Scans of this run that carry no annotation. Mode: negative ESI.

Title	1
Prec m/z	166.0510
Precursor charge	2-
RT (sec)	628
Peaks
138.056 <100>
166.051 <80>
108.045 <41>
136.040 <12>
79.957 <10>
106.981 <6>
//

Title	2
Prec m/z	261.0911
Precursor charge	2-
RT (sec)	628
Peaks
175.091 <100>
148.044 <44>
127.088 <39>
261.091 <28>
213.088 <17>
169.098 <14>
171.078 <11>
217.102 <6>
112.040 <6>
219.081 <6>
143.065 <4>
155.083 <3>
//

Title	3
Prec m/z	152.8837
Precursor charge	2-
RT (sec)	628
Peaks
94.925 <100>
92.928 <53>
94.981 <26>
//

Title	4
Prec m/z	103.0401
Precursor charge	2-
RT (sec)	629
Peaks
73.029 <100>
103.040 <25>
59.013 <6>
57.034 <3>
//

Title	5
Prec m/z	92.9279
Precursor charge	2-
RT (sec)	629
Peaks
92.928 <100>
93.034 <3>
//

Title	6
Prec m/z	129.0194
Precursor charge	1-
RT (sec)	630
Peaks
85.029 <100>
129.019 <12>
//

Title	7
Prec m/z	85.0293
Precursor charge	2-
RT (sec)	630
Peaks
85.029 <100>
72.087 <1>
102.392 <1>
60.492 <1>
59.621 <1>
//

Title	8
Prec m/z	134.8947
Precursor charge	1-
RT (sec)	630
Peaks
134.895 <100>
99.926 <2>
//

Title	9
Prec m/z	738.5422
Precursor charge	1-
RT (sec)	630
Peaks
168.043 <100>
78.959 <58>
688.551 <26>
169.047 <12>
//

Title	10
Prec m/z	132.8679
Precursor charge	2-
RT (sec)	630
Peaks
132.868 <100>
75.008 <2>
63.598 <1>
//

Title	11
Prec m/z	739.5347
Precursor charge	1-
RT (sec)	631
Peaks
168.043 <100>
78.959 <57>
687.547 <18>
689.554 <6>
169.047 <4>
//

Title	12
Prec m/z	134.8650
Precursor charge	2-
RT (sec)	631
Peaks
134.865 <100>
99.926 <3>
//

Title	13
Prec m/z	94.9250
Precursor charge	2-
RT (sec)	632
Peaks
94.925 <100>
79.957 <8>
//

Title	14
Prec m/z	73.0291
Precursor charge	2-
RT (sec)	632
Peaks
73.029 <100>
55.018 <2>
89.275 <1>
70.389 <1>
70.464 <1>
50.554 <1>
53.848 <1>
58.172 <1>
53.296 <1>
//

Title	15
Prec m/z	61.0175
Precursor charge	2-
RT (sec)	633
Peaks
61.018 <100>
//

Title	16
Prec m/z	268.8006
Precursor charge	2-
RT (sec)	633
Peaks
92.928 <100>
94.925 <66>
152.884 <9>
150.887 <5>
//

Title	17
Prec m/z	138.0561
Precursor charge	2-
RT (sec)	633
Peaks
138.056 <100>
108.046 <20>
123.033 <10>
120.046 <7>
108.022 <4>
79.957 <3>
94.030 <3>
110.025 <2>
80.965 <2>
158.562 <2>
77.965 <2>
151.950 <2>
81.569 <2>
102.315 <2>
//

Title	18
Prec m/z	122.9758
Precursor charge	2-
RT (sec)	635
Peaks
122.976 <100>
79.957 <61>
94.981 <52>
64.970 <2>
//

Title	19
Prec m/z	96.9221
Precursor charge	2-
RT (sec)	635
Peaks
96.922 <100>
78.959 <3>
81.953 <2>
79.957 <1>
69.034 <1>
//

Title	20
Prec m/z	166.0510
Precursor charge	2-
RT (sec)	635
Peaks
138.056 <100>
166.051 <79>
108.046 <40>
79.957 <10>
136.041 <10>
106.981 <7>
//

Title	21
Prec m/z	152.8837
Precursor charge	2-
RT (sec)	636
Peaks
94.925 <100>
92.928 <55>
94.981 <23>
//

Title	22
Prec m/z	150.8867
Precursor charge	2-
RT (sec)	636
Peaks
92.928 <100>
123.064 <6>
//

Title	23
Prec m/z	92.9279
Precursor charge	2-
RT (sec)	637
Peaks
92.928 <100>
93.035 <4>
//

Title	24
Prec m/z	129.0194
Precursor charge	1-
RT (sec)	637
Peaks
85.029 <100>
129.019 <9>
//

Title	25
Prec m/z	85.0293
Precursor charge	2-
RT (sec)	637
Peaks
85.029 <100>
100.927 <1>
//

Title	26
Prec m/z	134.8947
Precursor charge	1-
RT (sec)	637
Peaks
134.895 <100>
99.926 <1>
//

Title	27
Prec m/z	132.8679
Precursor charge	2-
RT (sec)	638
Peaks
132.868 <100>
91.633 <2>
75.008 <1>
63.526 <1>
//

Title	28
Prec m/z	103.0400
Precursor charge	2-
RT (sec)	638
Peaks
73.029 <100>
103.040 <42>
59.013 <21>
57.034 <9>
//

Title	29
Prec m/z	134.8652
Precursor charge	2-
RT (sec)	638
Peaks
134.865 <100>
99.926 <2>
//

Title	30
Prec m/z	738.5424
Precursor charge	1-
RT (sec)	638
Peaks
168.043 <100>
78.959 <57>
688.551 <27>
169.047 <10>
//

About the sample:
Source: Mus musculus
Instrument: Thermo Exactive Plus Orbitrap
Sample: time: 9 h; material: bone marrow-derived macrophages; treatment: cystine starvation plus LPS; method: HILIC, negative mode; genotype: wild type; chromatography: HILIC; XBridge BEH Amide (150 x 2.1mm, 2.5um)
Dataset: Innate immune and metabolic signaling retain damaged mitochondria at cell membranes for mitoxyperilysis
